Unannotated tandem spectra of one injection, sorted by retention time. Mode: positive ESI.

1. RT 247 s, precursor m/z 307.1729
mz,intensity
185.1362,100
186.1396,8
307.1729,77

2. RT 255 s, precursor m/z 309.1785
mz,intensity
85.0842,1
105.0338,1
185.1360,26
186.1395,32
187.1416,31
277.1532,2
309.1784,100

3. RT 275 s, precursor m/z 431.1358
mz,intensity
243.0304,3
261.0414,100
279.0519,13
284.0575,6
303.0887,2
413.1247,11
431.1349,3

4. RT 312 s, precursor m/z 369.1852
mz,intensity
123.0415,18
137.0566,5
157.1828,4
181.0832,16
197.0770,6
211.0928,4
237.1083,8
251.1243,4
293.1345,7
295.1496,14
307.1471,9
311.1800,5
337.1580,15
369.1840,100

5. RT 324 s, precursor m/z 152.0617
mz,intensity
103.0537,1
127.0540,1
145.0644,2
146.0678,1
150.0462,1
152.0616,100

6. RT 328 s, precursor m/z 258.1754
mz,intensity
63.0861,2
121.9532,2
143.0176,3
150.0376,3
167.0850,37
168.0883,84
169.0916,100

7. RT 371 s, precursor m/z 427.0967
mz,intensity
57.0340,2
123.0411,5
149.0228,100
179.1045,3
181.0837,5
183.0617,4
195.0991,4
205.0490,31
223.0592,15
223.0936,5
237.1088,5
255.1182,8
279.0860,18
295.1509,7

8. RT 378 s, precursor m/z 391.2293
mz,intensity
64.9131,30
86.9624,28
95.9489,31
119.8412,26
124.0406,31
149.0233,89
177.0885,100
197.8315,32
237.1903,32
250.0983,28
271.7026,28
331.1512,44
333.1673,64
339.1862,31

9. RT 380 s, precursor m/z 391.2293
mz,intensity
67.0354,28
72.9693,24
99.8853,30
118.0499,25
149.0228,100
149.8885,27
195.0861,39
209.0792,31
237.8009,30
245.1146,28
324.3849,40
333.1662,89
379.3183,27

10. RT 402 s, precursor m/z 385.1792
mz,intensity
121.0623,11
123.0413,18
137.0570,27
165.0516,4
179.1039,11
181.0827,4
183.0624,11
196.0701,7
197.0781,11
237.1091,4
255.1199,100
282.2424,22
285.1312,6
385.1789,16

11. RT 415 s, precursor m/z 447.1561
mz,intensity
215.1271,28
233.0413,100
237.0752,5
237.1089,3
447.1605,50

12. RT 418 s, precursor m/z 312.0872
mz,intensity
60.0814,3
63.0521,3
63.9525,3
117.0694,3
144.9665,3
169.8252,3
215.8469,3
242.8624,3
261.0417,35
271.0637,6
279.0521,6
289.0730,100
312.0890,27

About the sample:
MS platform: LTQ Orbitrap Elite
Study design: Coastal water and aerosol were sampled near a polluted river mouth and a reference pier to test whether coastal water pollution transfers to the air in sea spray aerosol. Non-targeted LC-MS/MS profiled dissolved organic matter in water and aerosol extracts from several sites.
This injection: method: LC-MS/MS positive mode, LTQ Orbitrap Elite; run type: blank
Dataset: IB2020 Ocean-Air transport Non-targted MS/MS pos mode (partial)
